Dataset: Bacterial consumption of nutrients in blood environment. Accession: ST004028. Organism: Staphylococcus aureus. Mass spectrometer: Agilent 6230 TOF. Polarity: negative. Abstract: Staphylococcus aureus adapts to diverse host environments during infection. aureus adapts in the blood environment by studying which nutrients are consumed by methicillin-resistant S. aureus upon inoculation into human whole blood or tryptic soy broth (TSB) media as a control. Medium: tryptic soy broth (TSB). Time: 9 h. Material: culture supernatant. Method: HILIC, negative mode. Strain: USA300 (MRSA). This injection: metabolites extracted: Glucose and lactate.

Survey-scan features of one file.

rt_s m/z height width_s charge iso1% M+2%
705 356.155 8.9e3 14 - - -
705 455.229 8.8e3 7 - - -
705 472.234 8.6e3 9 - - -
705 450.228 7.8e3 8 - - -
705 274.092 7.3e3 8 - - -
705 403.158 7.0e3 8 - - -
705 705.315 6.9e3 14 - - -
705 361.074 6.1e3 6 - - -
705 787.433 5.9e3 5 - - -
705 610.312 5.5e3 14 - - -
706 352.109 3.5e4 8 - - -
706 298.150 2.4e4 8 - - -
706 353.158 1.7e4 11 - - -
706 476.219 1.0e4 9 - - -
706 388.216 1.0e4 6 - - -
706 301.113 9.9e3 8 - - -
706 358.206 7.7e3 6 - - -
706 238.931 6.3e3 19 - - -
706 377.194 5.8e3 10 - - -
707 454.232 2.7e4 8 - - -
707 408.201 2.6e4 18 - - -
707 367.153 2.3e4 7 - - -
707 490.244 1.9e4 7 1 38 -
707 433.275 1.2e4 4 - - -
707 279.129 9.7e3 8 - - -
707 317.180 9.4e3 9 - - -
707 513.301 8.8e3 9 - - -
707 666.294 7.7e3 7 - - -
707 801.366 6.6e3 12 - - -
707 315.137 5.5e3 6 - - -
708 855.493 3.4e4 11 1 47 17
708 470.226 2.5e4 10 1 28 -
708 268.053 2.1e4 18 - - -
708 210.966 1.8e4 59 - - -
708 704.309 1.5e4 14 - - -
708 600.321 1.3e4 10 - - -
708 394.185 1.2e4 14 - - -
708 504.188 1.0e4 8 - - -
708 691.377 9.4e3 7 - - -
708 291.089 8.4e3 10 - - -
708 410.196 8.0e3 16 - - -
708 449.249 7.9e3 13 - - -
708 342.139 7.7e3 16 - - -
708 279.067 7.0e3 18 - - -
708 648.336 5.9e3 5 - - -
708 529.211 5.9e3 13 - - -
708 633.331 5.7e3 9 - - -
708 287.169 5.6e3 7 - - -
708 702.270 5.6e3 5 - - -
709 682.326 3.7e4 13 1 39 20
709 346.123 3.5e4 10 - - -
709 580.203 3.4e4 12 1 33 10
709 574.324 1.8e4 19 - - -
709 323.147 1.0e4 13 - - -
709 437.187 5.4e3 9 - - -
709 250.964 5.4e3 19 - - -
710 502.189 2.2e4 15 - - -
710 512.218 1.8e4 13 1 33 -
710 889.460 1.0e4 6 - - -
710 752.383 8.0e3 8 - - -
710 911.443 7.2e3 6 1 49 -
710 532.260 6.0e3 9 - - -
710 570.174 6.0e3 15 - - -
711 424.199 1.5e4 16 - - -
711 507.233 1.4e4 5 - - -
711 749.297 1.3e4 9 1 43 -
711 1042.503 1.2e4 9 1 54 -
711 701.330 1.0e4 5 - - -
711 1064.485 8.0e3 12 1 51 -
711 542.211 6.2e3 15 - - -
711 350.030 6.0e3 6 - - -
711 340.094 6.0e3 10 - - -
711 850.341 5.8e3 8 - - -
711 296.980 5.3e3 61 - - -
712 370.088 3.2e4 8 1 18 -
712 370.140 1.8e4 6 - - -
712 494.195 1.6e4 7 - - -
712 360.059 1.4e4 8 - - -
712 316.111 1.3e4 9 - - -
712 438.075 9.2e3 9 - - -
712 354.064 8.8e3 8 - - -
712 771.282 7.8e3 10 1 62 -
712 428.048 7.1e3 7 - - -
712 716.321 6.4e3 6 2 71 -
712 362.058 6.1e3 7 - - -
712 564.248 5.6e3 4 - - -
713 531.260 1.7e4 11 - - -
713 464.202 8.1e3 13 - - -
713 306.082 7.3e3 16 - - -
713 629.257 6.3e3 12 - - -
714 202.118 1.8e4 14 - - -
714 339.138 1.7e4 8 - - -
714 136.886 1.1e4 9 - - -
714 378.187 7.4e3 12 - - -
714 399.167 7.1e3 13 1 41 -
714 335.062 6.9e3 7 - - -
714 385.162 6.1e3 8 - - -
714 616.296 6.0e3 8 - - -
714 753.365 5.2e3 7 - - -
715 144.922 4.0e4 54 1 15 8
715 134.889 3.1e4 11 - - -
715 132.921 1.7e4 49 - - -
715 240.092 1.2e4 25 - - -
715 228.059 9.4e3 7 - - -
715 369.149 8.7e3 12 - - -
716 515.265 4.8e4 13 1 30 14
716 396.114 1.1e4 9 - - -
717 318.096 4.3e4 8 1 17 36
717 237.983 3.9e4 43 1 13 -
717 134.864 3.8e4 12 - - -
717 913.460 6.3e3 7 - - -
718 176.825 4.1e4 11 - - -
718 173.830 2.4e4 11 - - -
718 520.220 9.9e3 11 - - -
718 175.827 9.1e3 9 - - -
718 248.849 9.0e3 12 - - -
718 246.852 8.2e3 10 - - -
718 250.847 7.3e3 10 - - -
719 180.861 2.1e4 11 - - -
719 182.859 1.4e4 13 - - -
719 184.857 5.7e3 15 - - -
720 178.862 1.9e4 12 - - -
720 778.482 1.2e4 15 1 37 -
720 148.949 6.2e3 15 - - -
720 216.935 5.7e3 13 - - -
722 126.880 8.3e3 17 - - -
723 174.955 3.4e4 14 - - -
723 760.398 2.2e4 13 - - -
723 164.933 1.8e4 12 - - -
723 136.867 1.7e4 11 - - -
723 242.942 1.1e4 14 - - -
723 388.185 8.3e3 15 - - -
723 232.918 6.3e3 11 - - -
723 166.924 6.0e3 21 - - -
723 301.161 5.8e3 16 - - -
723 242.149 5.7e3 11 - - -
724 240.854 1.2e4 33 - - -
724 187.860 6.8e3 32 - - -
724 166.926 5.6e3 8 - - -
725 173.926 5.5e3 23 - - -
726 402.198 3.1e4 16 1 24 -
726 552.272 6.1e3 12 - - -
727 519.269 1.8e4 14 1 37 44
727 541.252 1.2e4 14 - - -
727 761.407 9.8e3 16 - - -
727 551.279 9.7e3 14 - - -
727 442.183 8.0e3 16 1 36 -
727 520.199 6.7e3 11 - - -
727 619.268 5.2e3 13 - - -
728 384.224 3.9e4 12 1 23 -
728 800.429 2.0e4 13 1 52 -
728 647.335 9.3e3 11 1 33 -
728 836.414 9.3e3 14 1 56 50
728 748.311 9.0e3 8 - - -
728 452.212 6.7e3 12 - - -
729 420.200 2.8e4 13 1 28 36
729 995.494 1.8e4 11 1 56 22
729 498.215 1.1e4 12 1 34 -
729 858.388 1.1e4 13 1 57 54
729 606.281 8.5e3 30 - - -
729 622.320 7.0e3 15 - - -
729 721.384 6.9e3 15 - - -
729 868.416 6.0e3 13 - - -
729 445.238 5.9e3 4 - - -
729 302.133 5.5e3 6 - - -
730 523.323 4.1e4 12 1 34 8
730 849.359 7.2e3 6 - - -
730 1021.597 6.8e3 27 - - -
731 559.300 2.0e4 13 1 39 44
731 365.108 9.5e3 15 - - -
731 591.310 7.4e3 12 - - -
731 637.315 6.9e3 14 1 51 -
731 502.226 6.6e3 10 - - -
732 251.113 1.8e4 15 1 16 -
732 581.278 1.1e4 16 1 39 67
732 259.140 1.1e4 10 - - -
732 287.090 7.8e3 16 - - -
733 295.110 1.5e4 8 1 21 39
734 360.187 2.4e4 9 1 23 -
734 112.936 1.1e4 14 - - -
734 707.373 7.8e3 13 - - -
734 491.239 6.4e3 11 - - -
734 543.258 5.3e3 13 - - -
735 396.164 2.5e4 9 1 20 38
735 740.331 2.2e4 10 1 40 15
735 309.132 1.8e4 9 1 20 -
735 273.155 1.2e4 9 - - -
735 537.263 9.7e3 13 1 34 -
735 349.163 8.3e3 13 - - -
736 798.292 7.9e3 11 1 43 44
736 505.252 6.5e3 12 - - -
736 645.341 6.2e3 15 - - -
736 410.181 6.0e3 12 - - -
736 270.956 5.6e3 29 - - -
737 527.236 1.5e4 14 1 36 39
737 693.333 1.1e4 8 1 41 -
737 631.329 6.1e3 14 1 48 -
737 366.152 5.7e3 13 - - -
738 546.279 1.2e4 12 1 33 -
738 165.835 5.2e3 32 - - -
